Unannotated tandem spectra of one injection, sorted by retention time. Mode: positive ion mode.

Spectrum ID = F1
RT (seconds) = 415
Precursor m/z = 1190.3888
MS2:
808.5788 [999]
786.5970 [785]
787.6005 [173]
184.0717 [68]
809.5793 [60]
788.6053 [58]
625.5021 [48]
810.6000 [41]
774.6069 [35]
749.4947 [31]
//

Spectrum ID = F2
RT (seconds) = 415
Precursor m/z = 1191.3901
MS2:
1191.3801 [999]
786.5997 [683]
808.5833 [496]
809.5807 [440]
787.6031 [306]
810.5876 [273]
788.6022 [149]
184.0741 [76]
749.5102 [35]
626.5195 [35]
760.5709 [25]
751.5073 [22]
//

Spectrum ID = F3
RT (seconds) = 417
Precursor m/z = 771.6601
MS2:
184.0739 [999]
630.5447 [544]
628.5388 [114]
629.5428 [96]
753.6259 [47]
//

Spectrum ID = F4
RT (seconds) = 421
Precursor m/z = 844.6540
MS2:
786.6000 [999]
184.0733 [131]
//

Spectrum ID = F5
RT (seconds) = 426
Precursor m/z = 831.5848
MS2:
831.5870 [999]
184.0733 [112]
773.6179 [84]
744.5888 [34]
772.5066 [30]
506.3595 [30]
528.3457 [26]
772.5486 [25]
648.5622 [20]
629.5477 [17]
185.0752 [16]
464.3461 [16]
279.0910 [15]
827.6769 [12]
772.5793 [12]
648.4947 [11]
732.5565 [10]
689.4624 [10]
//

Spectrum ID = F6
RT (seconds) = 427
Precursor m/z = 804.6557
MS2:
746.6023 [999]
804.6508 [280]
184.0730 [145]
//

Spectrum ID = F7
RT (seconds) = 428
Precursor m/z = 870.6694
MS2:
812.6136 [999]
184.0725 [101]
//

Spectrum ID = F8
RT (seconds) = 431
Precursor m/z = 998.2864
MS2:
998.2856 [999]
371.1017 [250]
355.0701 [226]
429.0887 [187]
445.1195 [170]
963.2504 [145]
503.1073 [99]
341.0172 [76]
281.0508 [72]
519.1394 [33]
266.9997 [26]
223.0639 [17]
297.0825 [16]
415.0369 [12]
221.0836 [12]
947.2229 [11]
725.1611 [9]
207.0328 [8]
//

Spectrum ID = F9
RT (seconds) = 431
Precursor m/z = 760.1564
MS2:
184.0734 [999]
185.0757 [35]
//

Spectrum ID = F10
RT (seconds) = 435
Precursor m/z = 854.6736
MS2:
796.6197 [999]
854.6672 [212]
184.0725 [118]
//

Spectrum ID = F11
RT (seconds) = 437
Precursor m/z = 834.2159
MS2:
834.2164 [999]
371.1001 [327]
355.0692 [283]
445.1185 [144]
429.0873 [121]
341.0171 [64]
281.0502 [63]
774.5742 [55]
650.5828 [50]
775.5762 [48]
266.9982 [37]
223.0636 [36]
651.5839 [28]
297.0830 [24]
447.0973 [17]
207.0315 [11]
//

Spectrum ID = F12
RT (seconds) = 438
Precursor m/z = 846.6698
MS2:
788.6135 [999]
184.0736 [120]
//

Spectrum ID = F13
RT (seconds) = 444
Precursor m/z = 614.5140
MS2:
614.5163 [999]
100.1129 [208]
371.3626 [28]
579.3967 [23]
549.3272 [23]
281.0162 [23]
369.3735 [12]
579.3530 [12]
563.3562 [12]
309.0800 [11]
429.2224 [10]
83.0888 [9]
370.3549 [9]
309.0465 [9]
295.0364 [8]
238.9683 [7]
//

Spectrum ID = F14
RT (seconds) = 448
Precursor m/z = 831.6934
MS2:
831.6892 [999]
773.6489 [328]
184.0731 [254]
//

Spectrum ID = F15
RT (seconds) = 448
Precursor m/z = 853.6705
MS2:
853.6631 [999]
794.6017 [120]
754.5705 [103]
670.6092 [84]
795.6110 [81]
793.5209 [50]
794.5123 [38]
184.0727 [35]
363.2886 [34]
392.2945 [18]
613.5590 [16]
808.6651 [13]
790.6630 [12]
766.5672 [8]
185.0752 [7]
628.6065 [7]
823.6410 [6]
811.5829 [6]
//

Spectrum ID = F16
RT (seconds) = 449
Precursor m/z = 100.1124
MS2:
55.0579 [999]
83.0877 [767]
100.1142 [642]
53.0421 [39]
//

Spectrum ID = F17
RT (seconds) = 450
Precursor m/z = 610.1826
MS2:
610.1823 [999]
355.0699 [554]
281.0512 [120]
221.0843 [106]
266.9991 [98]
575.5007 [68]
400.9832 [63]
415.0361 [45]
339.2893 [33]
311.2584 [32]
489.0555 [23]
577.1212 [23]
147.0657 [23]
371.1009 [20]
326.9652 [19]
//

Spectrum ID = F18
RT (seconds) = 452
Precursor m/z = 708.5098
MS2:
708.5100 [999]
663.4527 [888]
607.3905 [462]
551.3262 [286]
495.2644 [234]
439.2019 [50]
//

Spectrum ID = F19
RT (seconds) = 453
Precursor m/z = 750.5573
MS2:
750.5493 [999]
88.1135 [224]
663.4529 [174]
607.3904 [81]
551.3271 [42]
495.2645 [27]
748.1606 [14]
88.0759 [11]
//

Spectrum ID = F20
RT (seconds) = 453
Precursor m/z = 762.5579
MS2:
762.5562 [999]
663.4526 [398]
607.3900 [193]
100.1130 [128]
551.3287 [108]
495.2652 [71]
184.0735 [56]
760.1198 [26]
83.0872 [17]
439.2021 [15]
//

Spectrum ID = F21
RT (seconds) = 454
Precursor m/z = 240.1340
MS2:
240.1331 [999]
127.0862 [847]
85.0409 [349]
181.0895 [97]
198.0788 [64]
198.0907 [57]
155.1173 [56]
210.1049 [52]
84.0864 [50]
163.0792 [46]
154.0977 [45]
155.0444 [34]
85.0716 [33]
149.0232 [33]
//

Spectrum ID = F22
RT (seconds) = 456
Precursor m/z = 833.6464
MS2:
833.6449 [999]
774.5690 [177]
650.5841 [87]
775.6425 [64]
184.0721 [27]
650.5175 [27]
774.5087 [24]
171.1475 [24]
170.1267 [9]
746.6141 [8]
830.9609 [8]
746.5884 [7]
649.5151 [7]
774.6389 [6]
775.5856 [6]
//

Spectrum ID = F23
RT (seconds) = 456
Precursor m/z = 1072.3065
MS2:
1072.3019 [999]
371.1010 [241]
355.0694 [237]
1037.2661 [190]
445.1197 [185]
429.0880 [170]
503.1060 [90]
281.0506 [66]
341.0173 [62]
519.1364 [41]
577.1251 [25]
266.9988 [21]
221.0839 [18]
297.0823 [15]
1021.2337 [14]
415.0327 [13]
223.0637 [13]
799.1785 [11]
//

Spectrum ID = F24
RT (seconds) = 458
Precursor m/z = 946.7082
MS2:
928.6979 [999]
604.6035 [906]
946.7210 [905]
886.6486 [302]
622.5981 [166]
586.6007 [125]
264.2653 [111]
622.6359 [49]
886.6091 [47]
236.2346 [42]
586.5815 [38]
842.6111 [34]
//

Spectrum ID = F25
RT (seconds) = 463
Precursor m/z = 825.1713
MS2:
813.6817 [999]
814.6852 [970]
825.1635 [763]
184.0726 [750]
776.5889 [259]
777.5944 [201]
652.5964 [141]
653.6046 [103]
766.5453 [79]
819.6491 [58]
612.6135 [39]
185.0751 [37]
795.6248 [30]
//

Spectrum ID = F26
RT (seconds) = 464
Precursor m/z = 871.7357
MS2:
813.6809 [999]
871.7294 [172]
184.0732 [166]
//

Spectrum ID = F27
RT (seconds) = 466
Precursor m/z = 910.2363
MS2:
910.2339 [999]
371.1013 [107]
355.0695 [104]
373.0986 [80]
357.0684 [66]
445.1199 [65]
447.1175 [64]
356.0701 [55]
372.1008 [52]
431.0868 [46]
429.0888 [45]
341.0179 [42]
446.1193 [40]
281.0505 [40]
851.6711 [27]
430.0869 [26]
343.0152 [23]
342.0184 [18]
//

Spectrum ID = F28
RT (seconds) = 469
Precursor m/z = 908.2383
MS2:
908.2346 [999]
371.0999 [196]
355.0694 [178]
850.6646 [120]
445.1205 [117]
429.0887 [90]
341.0179 [53]
281.0511 [50]
297.0821 [22]
267.0006 [21]
223.0624 [18]
519.1353 [15]
503.1073 [12]
184.0726 [11]
521.1145 [10]
//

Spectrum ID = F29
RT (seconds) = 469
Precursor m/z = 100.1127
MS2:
55.0579 [999]
83.0879 [734]
100.1146 [609]
53.0416 [46]
//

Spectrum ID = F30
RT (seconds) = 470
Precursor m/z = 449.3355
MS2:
449.3388 [999]
419.3324 [573]
59.0628 [519]
350.3379 [414]
428.7994 [270]
418.8376 [160]
419.8044 [107]
59.0734 [69]
410.3299 [53]
366.1941 [25]
348.1637 [24]
//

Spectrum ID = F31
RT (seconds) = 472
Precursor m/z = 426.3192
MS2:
426.3184 [999]
417.3175 [188]
100.1136 [157]
162.9469 [91]
262.2518 [86]
222.0201 [49]
184.0724 [24]
83.0891 [21]
409.3362 [18]
295.2117 [17]
373.3466 [16]
95.0904 [14]
118.9221 [13]
264.2687 [13]
55.0582 [10]
104.1042 [8]
396.7885 [8]
88.1125 [8]
//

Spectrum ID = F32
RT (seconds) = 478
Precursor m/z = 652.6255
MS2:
652.6311 [999]
355.2830 [122]
435.3437 [114]
634.6166 [112]
617.5537 [112]
59.0629 [108]
337.2698 [72]
381.3029 [66]
519.4453 [63]
355.3217 [60]
553.5614 [47]
379.2814 [46]
535.5135 [36]
547.4782 [34]
463.3761 [33]
263.2448 [30]
576.5665 [30]
407.3183 [29]
//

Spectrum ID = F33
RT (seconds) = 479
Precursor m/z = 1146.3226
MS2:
1146.3230 [999]
371.1013 [148]
355.0698 [147]
1111.2875 [142]
429.0890 [128]
445.1200 [112]
341.0164 [46]
503.1078 [46]
281.0509 [40]
519.1370 [23]
267.0004 [14]
577.1231 [13]
221.0849 [11]
1095.2560 [11]
297.0810 [9]
415.0371 [8]
651.1415 [8]
741.1942 [6]
//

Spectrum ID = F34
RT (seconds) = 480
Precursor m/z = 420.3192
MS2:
420.3183 [999]
411.3115 [140]
313.0045 [129]
162.9470 [119]
264.2699 [67]
325.0509 [62]
367.3376 [46]
282.9619 [40]
403.3460 [31]
325.0247 [31]
222.0203 [28]
411.3351 [28]
118.9197 [27]
343.0435 [25]
297.0067 [24]
385.3223 [20]
288.1865 [17]
150.0243 [17]
//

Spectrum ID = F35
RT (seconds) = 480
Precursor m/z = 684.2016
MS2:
684.2000 [999]
429.0883 [471]
341.0179 [300]
355.0703 [212]
221.0844 [91]
281.0512 [59]
207.0313 [53]
266.9992 [43]
400.9846 [41]
147.0654 [27]
295.1030 [22]
489.0565 [19]
475.0019 [15]
//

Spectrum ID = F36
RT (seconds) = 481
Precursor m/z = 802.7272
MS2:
184.0726 [999]
185.0757 [320]
784.6753 [137]
800.1179 [61]
124.9997 [38]
//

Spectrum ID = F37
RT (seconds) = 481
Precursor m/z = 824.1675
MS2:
764.5906 [999]
640.5951 [743]
765.5949 [196]
824.1649 [107]
641.5994 [77]
//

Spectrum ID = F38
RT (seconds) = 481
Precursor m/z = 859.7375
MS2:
801.6805 [999]
184.0726 [172]
//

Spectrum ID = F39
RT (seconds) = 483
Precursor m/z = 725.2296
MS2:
643.5269 [999]
725.2218 [951]
59.0662 [311]
626.6310 [75]
59.0712 [46]
//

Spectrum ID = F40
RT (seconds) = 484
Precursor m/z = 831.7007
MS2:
831.6898 [999]
669.6573 [217]
184.0734 [122]
651.6462 [96]
668.6504 [36]
650.6423 [21]
813.6870 [11]
633.6462 [11]
185.0760 [7]
648.5048 [7]
771.5435 [7]
//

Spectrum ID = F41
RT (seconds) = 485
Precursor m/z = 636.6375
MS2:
618.6172 [999]
636.6311 [822]
264.2692 [410]
537.5323 [185]
601.5131 [152]
600.6069 [104]
339.2909 [82]
430.3814 [79]
282.2775 [76]
337.2713 [75]
281.2950 [58]
588.6030 [50]
250.2527 [48]
59.0633 [44]
100.1118 [41]
619.5194 [37]
619.5774 [37]
252.2668 [32]
//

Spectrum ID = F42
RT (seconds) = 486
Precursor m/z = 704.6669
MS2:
704.6631 [999]
59.0631 [100]
628.5965 [50]
184.0713 [39]
605.5914 [15]
605.6231 [14]
370.3494 [10]
262.2552 [9]
369.3543 [9]
646.5985 [9]
589.5646 [8]
185.0764 [7]
646.6248 [6]
//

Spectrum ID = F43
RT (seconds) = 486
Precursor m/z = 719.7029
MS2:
602.5825 [999]
719.6982 [307]
620.5933 [284]
262.2524 [170]
584.5729 [69]
659.4974 [39]
280.2628 [35]
236.2352 [35]
//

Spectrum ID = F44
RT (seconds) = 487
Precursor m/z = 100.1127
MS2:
55.0581 [999]
83.0882 [674]
100.1148 [515]
53.0412 [45]
//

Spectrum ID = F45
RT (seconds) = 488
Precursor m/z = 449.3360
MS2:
449.3368 [999]
59.0630 [539]
350.3381 [142]
419.3156 [93]
405.0181 [30]
278.1698 [25]
//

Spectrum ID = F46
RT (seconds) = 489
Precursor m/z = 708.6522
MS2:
708.6503 [999]
591.5895 [716]
609.6035 [238]
590.5842 [184]
100.1136 [165]
607.3888 [111]
663.4470 [108]
264.2720 [79]
573.5740 [70]
251.2552 [46]
250.2481 [45]
551.3345 [42]
573.5906 [36]
282.2742 [35]
265.2669 [33]
609.5532 [32]
88.1145 [31]
369.3447 [29]
//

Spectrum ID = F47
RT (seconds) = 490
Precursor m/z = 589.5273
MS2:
370.3486 [999]
369.3539 [573]
59.0625 [425]
370.3653 [320]
147.1214 [151]
383.3193 [104]
135.1208 [103]
161.1293 [68]
175.1516 [47]
//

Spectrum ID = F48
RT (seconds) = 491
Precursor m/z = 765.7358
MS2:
666.6353 [999]
765.7405 [376]
648.6287 [360]
580.5367 [172]
579.5280 [80]
630.6100 [77]
264.2693 [66]
576.4977 [53]
624.4993 [49]
492.3818 [49]
282.2750 [47]
283.2796 [42]
466.3501 [32]
//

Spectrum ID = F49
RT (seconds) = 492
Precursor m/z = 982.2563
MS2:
982.2538 [999]
371.1005 [184]
355.0699 [179]
445.1191 [137]
429.0871 [99]
341.0170 [52]
281.0511 [45]
519.1356 [35]
266.9985 [20]
297.0808 [18]
503.1026 [16]
415.0374 [12]
223.0638 [11]
595.1359 [10]
521.1201 [9]
593.1605 [9]
207.0337 [7]
//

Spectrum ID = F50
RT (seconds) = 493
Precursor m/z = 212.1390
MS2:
212.1357 [999]
195.1228 [986]
128.0433 [626]
170.1332 [398]
153.1025 [196]
195.0682 [166]
170.0515 [155]
170.0860 [155]
133.0917 [137]
133.0810 [91]
127.0867 [89]
85.0391 [73]
170.1242 [52]
152.0730 [49]
125.0732 [44]
84.0793 [36]
84.0896 [36]
//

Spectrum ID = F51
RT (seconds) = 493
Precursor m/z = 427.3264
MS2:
427.3271 [999]
418.3245 [191]
162.9466 [109]
264.2649 [64]
100.1140 [41]
222.0238 [31]
86.0978 [17]
163.9489 [16]
410.2277 [15]
101.1144 [15]
295.2051 [14]
118.9190 [14]
165.0917 [13]
184.0723 [12]
412.3250 [12]
322.2217 [11]
308.2045 [9]
418.3562 [9]
//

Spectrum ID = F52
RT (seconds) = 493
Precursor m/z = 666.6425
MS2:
666.6376 [999]
631.5620 [225]
648.6299 [203]
369.3384 [92]
337.2772 [59]
607.5553 [33]
59.0638 [32]
264.2714 [29]
607.5894 [27]
340.2939 [20]
379.2545 [16]
630.6100 [15]
265.2559 [13]
630.6396 [13]
300.2921 [12]
318.3052 [11]
311.2921 [11]
599.5790 [10]
//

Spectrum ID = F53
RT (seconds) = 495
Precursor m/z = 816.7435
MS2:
184.0732 [999]
185.0760 [378]
798.6929 [181]
814.0911 [85]
125.0002 [55]
//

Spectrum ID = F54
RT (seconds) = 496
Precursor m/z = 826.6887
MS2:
815.7009 [999]
184.0737 [359]
778.6104 [254]
654.6229 [93]
//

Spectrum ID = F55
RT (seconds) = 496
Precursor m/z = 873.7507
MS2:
815.6992 [999]
873.7482 [206]
184.0733 [156]
//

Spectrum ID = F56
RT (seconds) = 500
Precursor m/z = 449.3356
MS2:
449.3396 [999]
59.0630 [902]
350.3383 [298]
419.3077 [68]
419.3338 [57]
428.8045 [34]
100.1094 [33]
//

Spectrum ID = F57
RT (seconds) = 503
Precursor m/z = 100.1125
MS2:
55.0578 [999]
83.0880 [687]
100.1142 [520]
53.0421 [40]
//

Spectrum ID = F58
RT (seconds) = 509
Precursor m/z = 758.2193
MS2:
758.2181 [999]
281.0511 [326]
503.1068 [275]
429.0887 [197]
341.0184 [156]
355.0699 [119]
415.0365 [116]
221.0844 [79]
147.0651 [41]
207.0323 [35]
326.9662 [33]
295.1046 [20]
266.9984 [19]
741.1951 [14]
475.0024 [12]
369.1222 [10]
755.8041 [10]
//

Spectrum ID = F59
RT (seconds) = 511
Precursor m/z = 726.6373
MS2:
726.6398 [999]
369.3529 [80]
667.4808 [34]
627.6382 [20]
165.0925 [16]
542.4952 [11]
703.5563 [10]
295.2257 [10]
626.6450 [10]
611.5471 [10]
543.5090 [9]
337.2740 [9]
88.1142 [9]
609.6550 [7]
259.2448 [7]
277.2107 [7]
390.2735 [6]
709.5176 [5]
//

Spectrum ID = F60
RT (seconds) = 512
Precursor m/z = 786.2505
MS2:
786.2490 [999]
184.0725 [617]
784.0932 [47]
524.3835 [44]
756.5673 [27]
//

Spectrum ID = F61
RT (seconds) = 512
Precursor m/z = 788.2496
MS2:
184.0742 [999]
788.2574 [872]
185.0802 [118]
647.6592 [65]
782.5585 [53]
646.6378 [48]
88.1121 [42]
703.5694 [34]
//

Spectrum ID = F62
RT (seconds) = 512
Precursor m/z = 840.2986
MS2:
840.2990 [999]
100.1135 [107]
781.6075 [91]
184.0731 [43]
782.5640 [33]
656.6303 [30]
782.5388 [25]
//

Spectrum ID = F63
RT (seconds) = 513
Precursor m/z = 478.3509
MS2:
88.1134 [999]
88.0768 [172]
478.3514 [148]
391.2842 [54]
427.8313 [34]
//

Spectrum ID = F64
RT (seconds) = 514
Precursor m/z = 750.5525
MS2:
750.5560 [999]
651.6456 [622]
633.6332 [385]
650.6503 [138]
310.3095 [137]
632.6313 [79]
88.1148 [74]
645.6352 [62]
663.6469 [29]
615.6229 [23]
369.3541 [20]
//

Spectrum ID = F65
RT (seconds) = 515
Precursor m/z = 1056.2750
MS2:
1056.2754 [999]
371.1014 [163]
355.0690 [118]
445.1202 [100]
429.0880 [69]
341.0172 [33]
281.0512 [28]
519.1368 [23]
503.1097 [19]
266.9978 [12]
297.0819 [9]
415.0311 [7]
223.0641 [7]
//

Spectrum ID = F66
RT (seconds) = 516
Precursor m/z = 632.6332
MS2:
632.6313 [999]
614.6195 [172]
266.2829 [116]
284.2940 [21]
263.2538 [13]
615.5913 [12]
268.2971 [11]
366.3714 [8]
349.3380 [8]
262.2494 [6]
264.2738 [6]
//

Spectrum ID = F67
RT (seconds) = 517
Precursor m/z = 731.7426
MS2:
632.6310 [999]
184.0719 [204]
614.6243 [182]
713.5872 [75]
266.2838 [72]
548.4866 [52]
284.2896 [35]
//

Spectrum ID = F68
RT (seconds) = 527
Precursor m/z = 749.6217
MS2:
632.6329 [999]
650.6422 [355]
749.6190 [291]
264.2684 [114]
614.6201 [95]
278.2832 [86]
//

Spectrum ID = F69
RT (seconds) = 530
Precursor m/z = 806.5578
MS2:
806.5616 [999]
184.0726 [108]
746.5472 [23]
747.4938 [20]
490.3107 [15]
623.5039 [15]
706.4600 [10]
748.6037 [9]
772.5492 [8]
721.4595 [8]
100.1132 [7]
771.5431 [7]
788.5510 [6]
770.5938 [6]
650.4415 [5]
718.4672 [5]
//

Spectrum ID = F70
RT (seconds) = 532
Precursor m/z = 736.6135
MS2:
701.5749 [999]
431.2845 [329]
179.0003 [297]
619.6188 [249]
719.5768 [191]
719.5410 [168]
611.2658 [150]
683.5667 [126]
439.3709 [122]
719.5016 [119]
575.4796 [109]
637.6384 [96]
184.0692 [93]
637.6702 [90]
636.6414 [77]
282.2734 [72]
340.2907 [70]
438.3476 [67]
//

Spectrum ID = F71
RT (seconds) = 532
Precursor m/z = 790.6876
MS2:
790.6867 [999]
100.1130 [122]
605.5433 [62]
184.0724 [52]
772.5376 [21]
730.5739 [19]
672.6290 [15]
773.6013 [10]
83.0870 [9]
185.0773 [7]
//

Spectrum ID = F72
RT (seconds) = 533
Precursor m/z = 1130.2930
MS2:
1130.2914 [999]
371.1009 [156]
445.1199 [105]
355.0689 [97]
429.0885 [68]
341.0179 [27]
281.0513 [25]
519.1379 [23]
503.1073 [19]
266.9986 [11]
297.0806 [8]
415.0307 [5]
//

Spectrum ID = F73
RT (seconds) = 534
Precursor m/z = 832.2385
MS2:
832.2382 [999]
355.0705 [426]
281.0519 [164]
429.0896 [98]
503.1076 [97]
221.0850 [93]
341.0185 [63]
415.0369 [62]
577.1259 [45]
267.0002 [28]
815.2126 [26]
295.1044 [22]
207.0328 [22]
147.0663 [20]
400.9861 [19]
489.0539 [17]
326.9656 [14]
//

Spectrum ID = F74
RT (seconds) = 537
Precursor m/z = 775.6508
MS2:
775.6404 [999]
658.6473 [452]
715.4557 [201]
676.6588 [136]
262.2512 [50]
445.2045 [41]
59.0638 [36]
184.0733 [34]
640.6385 [30]
290.2823 [29]
//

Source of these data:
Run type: pooled QC
Method: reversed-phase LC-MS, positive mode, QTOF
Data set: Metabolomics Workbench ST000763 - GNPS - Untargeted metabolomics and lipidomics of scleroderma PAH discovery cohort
